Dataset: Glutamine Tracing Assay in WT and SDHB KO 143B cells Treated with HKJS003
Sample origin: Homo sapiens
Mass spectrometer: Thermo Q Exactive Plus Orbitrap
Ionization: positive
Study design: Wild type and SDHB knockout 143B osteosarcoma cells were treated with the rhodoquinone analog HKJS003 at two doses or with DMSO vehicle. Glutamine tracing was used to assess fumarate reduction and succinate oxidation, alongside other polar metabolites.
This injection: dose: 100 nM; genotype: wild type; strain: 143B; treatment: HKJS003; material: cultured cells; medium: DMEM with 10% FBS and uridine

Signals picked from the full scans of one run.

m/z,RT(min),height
185.184,12.01,3.5e4
244.033,12.01,3.5e4
526.432,12.01,3.3e4
560.471,12.01,2.6e4
164.930,12.03,2.0e5
130.164,12.03,5.1e4
242.999,12.03,4.4e4
153.033,12.03,3.0e4
181.031,12.03,2.8e4
185.984,12.03,2.8e4
223.955,12.06,6.8e4
120.973,12.06,4.5e4
280.984,12.06,4.3e4
174.113,12.06,3.8e4
242.908,12.06,3.6e4
180.045,12.06,3.5e4
149.082,12.06,3.3e4
128.954,12.08,2.7e5
201.973,12.08,9.7e4
243.158,12.08,9.6e4
262.907,12.08,8.2e4
135.081,12.08,4.0e4
186.912,12.08,4.0e4
211.169,12.08,3.7e4
248.237,12.08,3.1e4
125.096,12.08,3.1e4
88.079,12.08,3.1e4
210.113,12.08,3.1e4
279.102,12.08,3.0e4
183.975,12.10,8.7e4
259.191,12.10,3.2e4
258.939,12.10,2.8e4
169.122,12.10,2.3e4
300.892,12.13,5.9e4
126.055,12.13,3.4e4
123.092,12.13,3.3e4
141.984,12.13,3.3e4
160.097,12.13,3.1e4
175.090,12.13,3.1e4
222.921,12.13,3.0e4
84.056,12.13,2.8e4
106.087,12.15,3.1e4
115.070,12.15,3.0e4
192.062,12.15,2.8e4
198.124,12.15,2.5e4
325.161,12.18,5.4e4
178.159,12.18,3.6e4
114.055,12.18,3.2e4
358.234,12.18,2.9e4
193.123,12.18,2.9e4
487.214,12.20,8.8e4
180.904,12.20,4.6e4
186.944,12.20,3.5e4
196.133,12.20,3.3e4
152.082,12.20,3.3e4
133.080,12.20,3.1e4
74.088,12.20,2.8e4
157.994,12.20,2.7e4
200.201,12.20,2.6e4
130.165,12.23,5.5e4
118.091,12.23,4.7e4
88.079,12.23,3.5e4
105.063,12.23,3.4e4
172.146,12.25,3.5e4
122.060,12.25,2.5e4
160.076,12.27,2.3e5
355.155,12.27,8.6e4
163.112,12.27,5.7e4
214.099,12.30,3.8e4
211.133,12.30,3.7e4
167.118,12.30,3.5e4
117.111,12.30,3.0e4
76.104,12.30,2.9e4
311.036,12.32,9.0e4
267.059,12.32,8.1e4
177.102,12.32,5.2e4
197.017,12.32,2.9e4
200.128,12.32,2.7e4
209.075,12.35,1.1e5
147.106,12.35,9.9e4
250.051,12.35,9.7e4
231.069,12.35,8.2e4
137.066,12.35,7.6e4
208.133,12.35,4.1e4
72.045,12.35,3.7e4
248.237,12.35,3.1e4
109.065,12.35,3.0e4
225.173,12.37,3.5e5
275.208,12.37,1.3e5
289.054,12.37,9.6e4
91.055,12.37,7.2e4
193.134,12.37,6.2e4
245.057,12.37,5.1e4
130.091,12.37,4.6e4
249.067,12.37,4.2e4
387.018,12.37,3.8e4
207.051,12.37,3.3e4
142.142,12.37,3.0e4
114.105,12.37,2.7e4
169.095,12.39,5.2e5
191.077,12.39,4.9e5
251.135,12.39,1.0e5
315.188,12.39,8.7e4
147.118,12.39,7.3e4
435.147,12.39,5.7e4
337.170,12.39,5.6e4
760.221,12.39,5.4e4
147.121,12.39,5.3e4
212.106,12.39,4.8e4
180.138,12.39,3.9e4
160.984,12.39,3.3e4
365.036,12.39,3.1e4
198.113,12.39,2.6e4
138.068,12.42,2.8e5
210.109,12.42,1.3e5
293.218,12.42,9.7e4
413.165,12.42,7.7e4
359.164,12.42,7.0e4
349.138,12.42,5.1e4
120.091,12.42,3.6e4
148.110,12.44,1.7e5
112.076,12.44,1.6e5
216.632,12.44,6.7e4
289.041,12.44,6.0e4
173.129,12.44,5.9e4
116.053,12.44,5.5e4
190.050,12.44,5.1e4
131.083,12.44,4.3e4
172.112,12.44,4.0e4
226.177,12.44,3.1e4
213.094,12.44,3.1e4
203.223,12.47,9.0e4
244.059,12.47,6.4e4
236.165,12.47,5.9e4
85.065,12.47,4.7e4
258.206,12.47,3.6e4
108.058,12.47,2.9e4
137.064,12.49,3.3e5
303.214,12.49,8.5e4
256.101,12.49,5.7e4
276.071,12.49,5.0e4
333.107,12.49,4.5e4
183.102,12.49,3.8e4
251.160,12.49,3.8e4
367.135,12.51,2.7e5
304.067,12.51,1.6e5
327.094,12.51,1.5e5
349.076,12.51,1.1e5
360.033,12.51,1.1e5
328.091,12.51,8.7e4
332.111,12.51,8.2e4
130.106,12.51,6.1e4
230.175,12.51,5.6e4
464.019,12.51,4.9e4
286.056,12.51,4.4e4
155.107,12.51,4.3e4
87.094,12.51,4.1e4
366.041,12.54,1.8e5
137.054,12.54,1.3e5
468.183,12.54,9.8e4
124.112,12.54,6.3e4
385.073,12.54,5.3e4
350.073,12.54,5.2e4
220.170,12.54,4.4e4
101.060,12.54,4.0e4
184.133,12.54,3.4e4
83.061,12.56,5.3e5
354.093,12.56,5.0e4
157.097,12.56,4.9e4
137.058,12.59,1.5e5
143.082,12.59,5.6e4
388.023,12.59,5.5e4
186.124,12.59,5.1e4
200.165,12.59,5.0e4
168.138,12.59,4.8e4
133.086,12.59,4.7e4
194.154,12.59,4.4e4
174.113,12.59,4.3e4
218.186,12.61,3.3e5
130.050,12.61,5.3e4
432.257,12.61,4.8e4
96.081,12.63,4.4e5
255.098,12.63,3.5e5
155.129,12.63,2.9e5
93.057,12.63,1.2e5
196.126,12.63,5.3e4
159.100,12.63,4.4e4
225.148,12.63,3.9e4
272.222,12.63,3.8e4
74.095,12.66,1.4e5
171.153,12.66,5.9e4
186.197,12.66,4.7e4
83.050,12.66,3.8e4
138.055,12.68,7.4e4
172.147,12.68,5.5e4
166.123,12.68,4.8e4
225.185,12.68,4.4e4
221.017,12.68,4.2e4
255.232,12.68,3.4e4
137.084,12.71,1.7e5
137.020,12.71,1.2e5
197.154,12.71,4.8e4
106.029,12.71,4.1e4
137.060,12.73,2.5e5
118.091,12.73,4.4e4
223.118,12.73,3.7e4
180.138,12.73,3.6e4
216.123,12.73,3.5e4
137.078,12.75,4.0e5
137.082,12.75,3.4e5
137.095,12.75,1.2e5
137.089,12.75,1.2e5
133.076,12.75,1.0e5
119.061,12.75,7.1e4
246.153,12.75,5.1e4
526.432,12.75,5.1e4
259.190,12.75,4.9e4
116.053,12.75,4.8e4
222.112,12.75,4.8e4
244.191,12.75,4.8e4
192.062,12.75,4.2e4
127.076,12.75,3.2e4
108.057,12.75,3.1e4
137.080,12.78,2.0e5
137.050,12.78,1.3e5
220.206,12.78,4.3e4
123.092,12.78,3.4e4
206.118,12.78,2.8e4
137.123,12.80,1.3e5
227.201,12.80,6.2e4
436.342,12.80,4.1e4
185.984,12.80,3.6e4
102.055,12.80,3.5e4
222.149,12.80,2.8e4
175.110,12.83,2.4e5
183.169,12.83,4.7e4
178.159,12.83,3.2e4
214.099,12.83,3.2e4
74.095,12.85,1.7e5
175.135,12.85,7.9e4
92.050,12.85,5.1e4
399.250,12.85,5.0e4
508.003,12.85,3.9e4
109.065,12.85,3.8e4
181.031,12.85,3.7e4
84.056,12.85,3.0e4
126.078,12.87,6.0e4
94.046,12.87,5.7e4
87.045,12.87,5.6e4
272.222,12.87,3.9e4
219.109,12.90,4.5e5
158.093,12.90,3.6e5
179.090,12.90,1.0e5
371.213,12.90,6.6e4
157.108,12.90,6.2e4
349.230,12.90,5.3e4
114.103,12.90,4.7e4
219.083,12.92,3.3e5
295.078,12.92,8.0e4
192.175,12.92,4.0e4
114.055,12.92,4.0e4
212.165,12.92,3.7e4
142.098,12.92,3.5e4
130.098,12.95,3.4e5
238.115,12.95,1.4e5
133.099,12.95,6.6e4
235.057,12.95,6.4e4
317.047,12.95,4.7e4
183.102,12.95,3.7e4
253.021,12.95,3.1e4
116.071,12.97,4.8e5
317.060,12.97,1.3e5
386.206,12.97,1.0e5
213.075,12.97,8.8e4
237.081,12.97,8.0e4
175.096,12.97,7.0e4
175.104,12.97,6.6e4
167.082,12.97,5.5e4
120.091,12.97,4.8e4
178.086,12.97,4.6e4
309.088,12.97,4.3e4
420.332,12.97,4.2e4
175.194,12.97,3.5e4
272.186,12.97,3.4e4
138.068,12.99,4.4e5
175.130,12.99,8.5e4
192.062,12.99,5.0e4
438.379,12.99,4.8e4
255.232,12.99,3.3e4
193.123,12.99,2.8e4
131.156,13.02,6.1e4
241.065,13.02,4.2e4
122.085,13.02,4.2e4
111.081,13.02,2.5e4
118.091,13.04,5.5e4
97.085,13.04,4.5e4
160.133,13.04,4.3e4
429.279,13.07,3.6e4
185.184,13.09,4.7e4
172.112,13.09,3.5e4
239.201,13.09,2.7e4
258.939,13.11,4.2e4
102.055,13.11,3.8e4
108.057,13.11,2.7e4
259.190,13.16,3.2e4
240.143,13.16,3.1e4
122.060,13.16,2.9e4
180.904,13.19,6.0e4
84.056,13.19,4.3e4
289.274,13.19,2.5e4
330.073,13.23,5.5e4
171.157,13.23,2.8e4
188.107,13.23,2.4e4
106.087,13.26,4.4e4
355.155,13.26,3.1e4
172.146,13.28,3.9e4
216.123,13.28,3.4e4
213.185,13.28,3.1e4
166.098,13.28,2.6e4
300.892,13.31,3.2e4
384.967,13.31,2.8e4
536.374,13.33,2.7e4
198.149,13.35,3.3e4
148.087,13.35,2.5e4
400.244,13.38,2.8e4
91.055,13.40,7.6e4
304.175,13.40,2.7e4
189.135,13.43,2.6e5
126.077,13.43,4.8e4
222.116,13.43,3.4e4
169.122,13.43,2.9e4
122.081,13.43,2.4e4
118.082,13.45,5.4e4
170.154,13.45,2.7e4
118.090,13.48,5.3e4
205.086,13.48,4.7e4
133.099,13.48,4.5e4
166.098,13.48,3.6e4
143.049,13.48,3.0e4
110.097,13.48,2.9e4
240.143,13.48,2.7e4
300.892,13.52,3.2e4
284.889,13.52,2.7e4
212.165,13.52,2.6e4
570.458,13.52,2.4e4
108.058,13.52,2.3e4
340.884,13.55,2.6e4
194.154,13.57,4.1e4
111.081,13.57,3.4e4
168.946,13.60,3.3e4
181.015,13.60,2.9e4
104.107,13.62,2.4e5
197.117,13.62,3.3e4
250.051,13.62,3.1e4
214.981,13.62,3.1e4
303.921,13.62,2.7e4
154.923,13.62,2.7e4
526.432,13.62,2.4e4
130.154,13.64,5.8e4
126.055,13.64,3.9e4
133.100,13.64,3.5e4
228.171,13.64,3.3e4
123.092,13.64,3.2e4
130.050,13.64,2.8e4
206.118,13.64,2.5e4
182.118,13.67,4.6e4
218.984,13.67,4.4e4
248.237,13.67,3.8e4
137.096,13.67,3.5e4
178.159,13.67,3.5e4
253.180,13.67,2.8e4
508.004,13.67,2.6e4
126.077,13.69,4.0e4
210.149,13.69,3.0e4
225.149,13.69,2.9e4
137.082,13.69,2.8e4
362.985,13.69,2.5e4
84.064,13.69,2.4e4
199.170,13.69,2.3e4
252.163,13.72,1.8e5
198.185,13.72,2.6e4
200.201,13.74,3.1e4
159.100,13.77,3.8e4
133.080,13.77,3.6e4
117.139,13.77,3.1e4
179.092,13.77,3.0e4
155.921,13.77,2.6e4
132.102,13.79,5.2e5
105.070,13.79,3.6e4
108.057,13.79,2.9e4
242.999,13.81,3.9e4
219.983,13.81,3.4e4
129.055,13.81,3.2e4
222.149,13.81,2.9e4
131.082,13.81,2.6e4
88.079,13.84,3.8e4
181.015,13.84,3.5e4
313.176,13.84,3.2e4
240.143,13.84,2.7e4
169.097,13.86,3.2e4
